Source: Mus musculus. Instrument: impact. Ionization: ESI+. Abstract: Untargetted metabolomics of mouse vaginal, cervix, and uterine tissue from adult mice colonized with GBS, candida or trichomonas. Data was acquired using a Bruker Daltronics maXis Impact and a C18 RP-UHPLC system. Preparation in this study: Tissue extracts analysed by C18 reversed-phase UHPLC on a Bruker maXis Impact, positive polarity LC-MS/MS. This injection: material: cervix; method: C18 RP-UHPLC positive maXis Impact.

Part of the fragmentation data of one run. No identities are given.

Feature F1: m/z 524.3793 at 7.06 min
86.0978(4) 104.1082(24) 125.0013(6) 184.0754(100) 185.0788(6) 258.1135(3) 341.3102(5) 506.3690(4) 524.3788(21)

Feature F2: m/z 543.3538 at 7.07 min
86.0978(5) 104.1082(38) 146.9834(16) 184.0786(2) 341.3097(20) 342.3104(2) 487.2878(100) 488.2888(20) 506.3694(5) 543.3534(6)

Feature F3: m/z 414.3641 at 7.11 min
85.0296(100) 86.0328(5) 95.0858(4) 119.0873(10) 135.0801(4) 144.1037(11) 145.1061(4) 155.0122(3) 253.2586(4) 254.2587(2) 355.2873(23) 356.2968(3) 414.3648(83)

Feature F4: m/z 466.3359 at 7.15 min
142.0293(4) 155.0107(6) 294.3196(100) 295.3217(19) 296.3221(3) 312.3314(16) 313.3323(6) 392.2975(6) 448.3227(7) 463.3014(5) 464.3177(3) 466.3393(16)

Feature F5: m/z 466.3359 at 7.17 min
84.0824(3) 98.9830(3) 155.0113(9) 294.2448(2) 294.2702(3) 294.3194(100) 295.3222(27) 312.3306(18) 313.3292(6) 392.2957(7) 448.3277(5) 449.3262(2) 466.3362(12)

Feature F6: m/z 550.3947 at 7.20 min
86.0981(5) 104.1080(26) 105.1119(2) 124.9989(3) 184.0750(100) 185.0797(4) 258.1141(5) 341.3102(2) 367.3202(3) 461.2509(2) 488.2920(3) 532.3863(3) 550.3955(25)

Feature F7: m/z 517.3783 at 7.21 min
184.0767(2) 449.2081(7) 467.2148(2) 517.3795(100)

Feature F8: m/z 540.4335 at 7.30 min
84.0813(3) 102.0930(10) 123.1181(18) 124.1216(2) 184.0758(6) 283.2660(31) 284.2709(6) 300.2951(3) 340.3260(100) 341.3286(25) 366.3422(4) 540.4354(27)

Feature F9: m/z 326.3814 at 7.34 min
186.2230(16) 326.3822(100)

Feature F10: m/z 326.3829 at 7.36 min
184.2124(5) 186.2239(21) 187.2261(3) 326.3825(100)

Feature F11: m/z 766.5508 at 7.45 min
120.9666(6) 133.1046(5) 164.0088(6) 184.0755(46) 265.2520(8) 339.2924(28) 340.2942(8) 361.2884(6) 398.2480(7) 623.5134(14) 624.5181(7) 625.5292(100) 626.5345(43) 627.5382(12)

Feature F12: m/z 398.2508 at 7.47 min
296.2939(2) 337.2149(3) 396.2267(3) 398.2502(100)

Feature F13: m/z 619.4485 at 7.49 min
184.0748(13) 292.9256(1) 331.9536(1) 351.9691(2) 393.9692(2) 395.9718(1) 413.9835(2) 415.9683(1) 455.9901(6) 456.9965(1) 475.9998(4) 477.9985(5) 540.0138(20) 541.0084(2) 557.1699(1) 558.0251(6) 558.1691(1) 616.1855(2) 617.1780(2) 619.4485(100)

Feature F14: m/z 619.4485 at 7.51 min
184.0733(4) 269.9368(1) 289.9510(1) 331.9610(1) 393.9829(2) 413.9826(1) 415.9796(3) 455.9967(2) 457.9890(1) 475.9971(2) 477.9984(3) 540.0127(13) 541.0112(1) 558.0212(5) 616.1907(4) 617.1769(1) 619.4477(100)

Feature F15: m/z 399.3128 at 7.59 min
184.0730(4) 231.0811(2) 311.2968(1) 337.2114(3) 399.3137(100)

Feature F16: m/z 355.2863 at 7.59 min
184.0763(18) 264.2647(5) 303.1844(5) 355.2846(100)

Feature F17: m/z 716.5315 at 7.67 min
125.0008(2) 184.0754(100) 185.0794(2) 263.2420(2) 575.5114(45) 576.5163(17) 577.5222(4)

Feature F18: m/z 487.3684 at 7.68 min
184.0755(4) 362.2556(5) 371.2716(11) 371.7762(6) 487.3660(100)

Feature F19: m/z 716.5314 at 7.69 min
184.0753(100) 185.0768(5) 239.2415(3) 263.2431(4) 575.5121(53) 576.5157(16) 577.5330(3)

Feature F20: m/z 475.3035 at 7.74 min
251.0492(100) 252.0205(5) 252.0499(14) 307.1122(88) 308.1147(11) 309.1187(4) 362.9220(4) 363.1767(95) 364.1829(19) 381.1854(5) 419.2401(13)

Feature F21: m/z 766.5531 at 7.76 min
95.0861(5) 119.0897(4) 120.9670(7) 164.0124(8) 184.0761(51) 185.0812(7) 203.1813(7) 269.2319(4) 308.2935(4) 339.2939(28) 340.2983(8) 341.3106(5) 398.2496(6) 601.5202(4) 623.5084(16) 625.5295(100) 626.5296(40) 627.5475(9) 721.4824(6) 727.4714(5) 764.5011(7) 766.5494(9)

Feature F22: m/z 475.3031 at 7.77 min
251.0497(85) 252.0537(14) 307.1129(98) 308.1109(15) 363.1765(100) 364.1808(18) 365.1859(4) 419.2428(11)

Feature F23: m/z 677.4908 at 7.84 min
184.0750(44) 677.4902(100)

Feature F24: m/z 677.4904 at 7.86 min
184.0751(49) 185.0804(3) 677.4895(100)

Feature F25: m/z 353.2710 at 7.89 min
82.0664(5) 86.0978(14) 96.0822(4) 125.0015(26) 184.0747(100) 185.0787(6) 256.2663(6) 264.2708(70) 265.2749(13) 266.2753(4)

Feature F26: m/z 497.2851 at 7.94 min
133.0846(3) 184.0759(6) 283.1848(4) 441.2210(18) 442.2329(7) 497.2863(100)

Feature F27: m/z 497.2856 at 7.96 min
184.0713(4) 441.2206(20) 442.2271(9) 497.2852(100)

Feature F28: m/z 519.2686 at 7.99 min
184.0751(10) 189.0129(1) 258.0485(1) 264.2662(1) 293.1540(1) 303.1625(1) 307.1147(1) 343.2052(1) 363.1678(1) 364.1776(1) 379.2604(1) 380.2568(1) 389.2615(1) 419.2395(1) 517.3895(1) 519.2680(100)

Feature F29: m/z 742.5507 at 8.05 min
95.0863(5) 109.1012(4) 120.9660(6) 135.1188(4) 164.0092(13) 184.0749(37) 263.2405(7) 265.2581(6) 306.2839(8) 313.2777(8) 337.2752(6) 558.4938(6) 576.5091(4) 599.5094(27) 600.5169(11) 601.5286(100) 602.5313(47) 603.5349(12) 605.5079(5) 682.4828(9) 703.4768(8) 739.5192(5)

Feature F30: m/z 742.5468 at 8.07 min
109.0993(3) 120.9662(5) 164.0097(10) 184.0741(30) 263.2388(8) 265.2550(5) 306.2817(4) 313.2776(8) 337.2777(5) 339.2955(4) 558.4957(3) 598.4907(3) 599.5100(22) 600.5177(9) 601.5262(100) 602.5305(52) 603.5333(9) 605.4976(5) 682.4894(4) 684.4962(3) 703.4763(9) 739.5151(4)

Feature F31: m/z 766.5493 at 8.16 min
95.0867(5) 120.9671(11) 164.0102(31) 184.0750(100) 185.0777(5) 330.2874(5) 339.2963(18) 340.3018(6) 542.4947(5) 601.5289(9) 602.5274(6) 623.5076(25) 624.5154(12) 625.5242(87) 626.5325(41) 627.5423(12) 628.5419(5) 709.5277(7) 721.4843(9) 727.4772(6) 763.5297(6) 764.5280(19)

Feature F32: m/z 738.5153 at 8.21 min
109.1019(4) 120.9662(4) 135.1173(5) 164.0094(13) 184.0744(14) 263.2410(5) 306.2802(6) 313.2779(5) 337.2747(5) 339.2945(3) 575.5145(9) 597.4941(9) 598.5004(4) 599.5079(21) 600.5144(8) 601.5263(100) 602.5283(24) 682.4894(3) 695.4695(7) 735.5417(4) 737.0003(4) 738.5113(14)

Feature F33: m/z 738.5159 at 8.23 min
95.0864(5) 109.1016(5) 120.9667(6) 164.0094(14) 184.0755(16) 263.2392(6) 265.2565(8) 306.2829(7) 313.2761(5) 575.5108(10) 576.5163(4) 597.4934(8) 598.4916(4) 599.5095(16) 600.5139(6) 601.5267(100) 602.5307(26) 695.4760(6) 735.5322(7) 736.4854(4) 736.5377(4) 738.5051(11)

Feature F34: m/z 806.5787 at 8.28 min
146.9827(16) 184.0747(100) 185.0766(4) 599.5090(4) 621.4948(12) 622.4935(7) 745.4855(11) 746.4898(4) 804.5618(16) 806.5797(10)

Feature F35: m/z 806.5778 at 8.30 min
86.0975(7) 146.9827(52) 164.9941(3) 184.0745(100) 185.0777(7) 465.2421(2) 599.5111(17) 600.5129(6) 621.4915(38) 622.4956(16) 623.5054(4) 627.5374(3) 745.4861(34) 746.4921(17) 747.4961(5) 751.5348(4) 803.5539(2) 804.5629(58) 806.5742(15)

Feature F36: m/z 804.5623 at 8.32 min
86.0979(8) 146.9829(86) 164.9944(6) 184.0748(100) 185.0781(6) 263.2373(3) 465.2430(5) 502.3379(3) 524.3185(3) 599.5119(25) 600.5159(12) 619.4788(8) 620.4816(4) 621.4938(67) 622.4958(30) 623.5018(7) 743.4733(5) 745.4869(56) 746.4905(28) 747.4958(10) 802.5468(6) 804.5621(96)

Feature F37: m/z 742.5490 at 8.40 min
81.0711(3) 95.0864(6) 109.1014(5) 120.9662(4) 121.1016(3) 123.1170(3) 135.1167(3) 164.0097(8) 184.0755(20) 263.2378(5) 265.2541(6) 306.2830(5) 313.2793(3) 337.2763(4) 463.2287(3) 599.5117(7) 601.4447(4) 601.5261(100) 602.5294(43) 603.5346(10) 605.4952(4) 703.4760(9)

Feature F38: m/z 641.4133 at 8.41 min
557.3576(1) 638.3840(1) 639.3994(18) 641.4152(100)

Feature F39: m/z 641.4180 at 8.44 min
638.3875(1) 638.4414(1) 639.4001(18) 641.4174(100)

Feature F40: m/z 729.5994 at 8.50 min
86.0975(3) 146.9824(5) 184.0746(100) 185.0772(6) 361.2795(5) 362.2790(6) 363.2834(4) 542.4985(4) 543.4984(16) 544.5065(3) 666.4938(4) 667.4938(16) 668.4962(4) 726.5668(9) 727.5718(3)

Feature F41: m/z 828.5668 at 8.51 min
86.0981(4) 146.9829(15) 184.0745(100) 185.0789(4) 305.9833(13) 306.9833(3) 623.5125(5) 624.5087(2) 645.4005(2) 645.4941(23) 646.5016(8) 647.5030(3) 650.6015(3) 760.5010(2) 768.5002(7) 769.4853(17) 770.4944(12) 825.4883(4) 825.5714(3) 826.4977(2) 826.6094(3) 828.5597(27)

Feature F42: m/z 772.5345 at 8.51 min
120.9682(11) 146.9827(5) 164.0085(23) 167.9804(4) 184.0743(100) 185.0780(12) 279.2682(5) 385.2774(9) 389.3121(5) 609.5298(4) 628.5446(4) 631.5121(15) 632.5202(5) 649.5274(3) 727.4754(3) 729.4870(19) 730.4948(14) 731.4963(5) 768.5129(4) 769.5046(13) 770.5118(11) 772.5371(29)

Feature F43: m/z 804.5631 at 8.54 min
86.0969(3) 125.0003(2) 146.9828(15) 184.0747(100) 185.0783(5) 599.5122(5) 600.5102(2) 621.4913(14) 622.4982(5) 623.5055(2) 745.4877(12) 746.4886(5) 804.5624(18)

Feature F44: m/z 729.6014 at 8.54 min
86.0980(3) 146.9829(4) 184.0746(100) 185.0781(7) 361.2788(4) 362.2806(6) 363.2850(3) 542.5005(4) 543.4998(11) 544.5059(5) 666.4919(3) 667.4955(12) 668.5028(5) 726.5657(8) 727.5786(3)

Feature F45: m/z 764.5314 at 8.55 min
120.9670(9) 146.9826(2) 164.0098(17) 184.0750(100) 185.0760(9) 339.2923(4) 385.2779(3) 601.5256(8) 602.5300(5) 621.4991(2) 623.5098(12) 624.5172(6) 625.5282(35) 626.5304(11) 627.5425(3) 721.4860(9) 722.4939(4) 725.5632(2) 761.5062(4) 762.5162(4) 762.6071(4) 764.5322(12)

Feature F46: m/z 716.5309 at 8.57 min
95.0862(2) 109.1017(4) 123.1172(2) 184.0749(47) 239.2386(8) 263.2397(5) 306.2844(5) 307.2827(2) 313.2767(5) 575.5093(100) 576.5139(43) 577.5190(10) 714.4908(5) 714.9913(6)

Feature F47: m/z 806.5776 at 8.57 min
86.0975(2) 125.0006(2) 146.9826(13) 184.0744(100) 185.0777(6) 599.5107(4) 621.4912(10) 622.4949(4) 745.4872(9) 746.4907(4) 804.5599(13) 806.5779(11)

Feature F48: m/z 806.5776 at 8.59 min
86.0972(2) 146.9823(11) 184.0746(100) 185.0781(6) 599.5096(3) 621.4935(8) 622.4954(4) 745.4882(7) 746.4885(3) 804.5594(11) 806.5760(9)

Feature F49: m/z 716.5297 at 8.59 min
95.0834(3) 109.1017(3) 123.1177(2) 184.0746(46) 239.2374(3) 245.2288(2) 263.2433(4) 306.2854(4) 313.2787(4) 337.2778(3) 575.5101(100) 576.5151(47) 577.5159(10) 714.4947(13) 714.9912(13)

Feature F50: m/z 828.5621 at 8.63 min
86.0979(12) 146.9831(40) 164.9943(3) 184.0745(100) 185.0775(5) 226.9506(4) 305.9825(10) 424.3547(3) 441.2467(3) 623.5155(11) 624.5099(4) 645.4030(3) 645.4935(49) 646.4957(28) 647.5006(6) 760.4982(4) 768.4963(7) 769.4857(55) 770.4903(28) 771.4918(6) 825.4982(3) 828.5607(65)

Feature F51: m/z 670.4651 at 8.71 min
311.2601(9) 364.2676(3) 667.4269(4) 668.4418(8) 670.4643(100)

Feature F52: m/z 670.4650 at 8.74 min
311.2596(5) 447.2975(3) 448.3021(2) 670.4655(100)

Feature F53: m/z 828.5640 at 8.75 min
86.0981(10) 146.9828(41) 164.9937(3) 184.0746(100) 185.0806(5) 305.9842(5) 513.2439(3) 623.5098(16) 624.5165(7) 645.4934(63) 646.4970(25) 647.5025(9) 769.4882(48) 770.4917(24) 771.4966(7) 828.5627(67)

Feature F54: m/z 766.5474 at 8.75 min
120.9671(9) 146.9818(10) 164.0102(31) 167.9780(3) 184.0748(100) 185.0784(8) 226.9528(5) 339.2929(7) 583.4771(3) 601.5286(6) 602.5225(3) 623.5083(20) 624.5082(10) 625.5273(31) 626.5308(14) 627.5425(10) 628.5381(4) 666.4940(3) 707.4674(3) 721.4876(9) 722.4927(7) 764.5276(13)

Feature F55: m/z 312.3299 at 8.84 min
88.0778(17) 184.8870(4) 312.3287(100)

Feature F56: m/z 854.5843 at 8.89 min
86.0966(8) 125.0033(3) 146.9825(40) 164.9932(6) 184.0747(100) 185.0794(5) 305.9828(3) 513.2390(3) 649.5242(16) 650.5164(7) 669.4849(2) 671.5096(64) 672.5084(32) 673.5169(8) 768.5084(3) 786.5076(4) 795.5051(64) 796.5081(28) 797.5102(8) 851.5178(3) 854.5780(89)

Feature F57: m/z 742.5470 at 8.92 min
86.0977(2) 109.1015(3) 120.9666(3) 135.1165(3) 146.9838(3) 164.0097(8) 184.0746(100) 185.0795(6) 263.2394(3) 265.2543(3) 306.2793(2) 313.2755(2) 463.2243(2) 557.4562(2) 599.5065(3) 600.5127(3) 601.5262(62) 602.5291(28) 603.5339(4) 605.5015(2) 703.4759(8) 740.5212(2)

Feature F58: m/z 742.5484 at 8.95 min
95.0851(3) 120.9672(3) 125.0005(3) 135.1185(3) 146.9825(3) 164.0096(8) 184.0747(100) 185.0757(4) 263.2400(3) 265.2569(6) 306.2832(3) 463.2251(3) 599.4984(3) 601.5267(67) 602.5281(33) 603.5310(7) 680.4704(3) 683.5054(3) 703.4758(8) 704.4810(3) 739.5428(3) 740.5588(3)

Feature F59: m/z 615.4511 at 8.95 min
329.2461(30) 330.2498(5) 615.4540(100)

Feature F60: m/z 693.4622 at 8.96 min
184.0742(3) 189.1101(2) 211.0970(5) 227.1275(1) 311.2956(2) 437.2178(8) 438.2248(2) 483.3857(2) 505.3554(11) 506.3555(3) 690.5063(2) 691.4305(5) 691.5161(13) 691.7759(2) 693.4643(100)
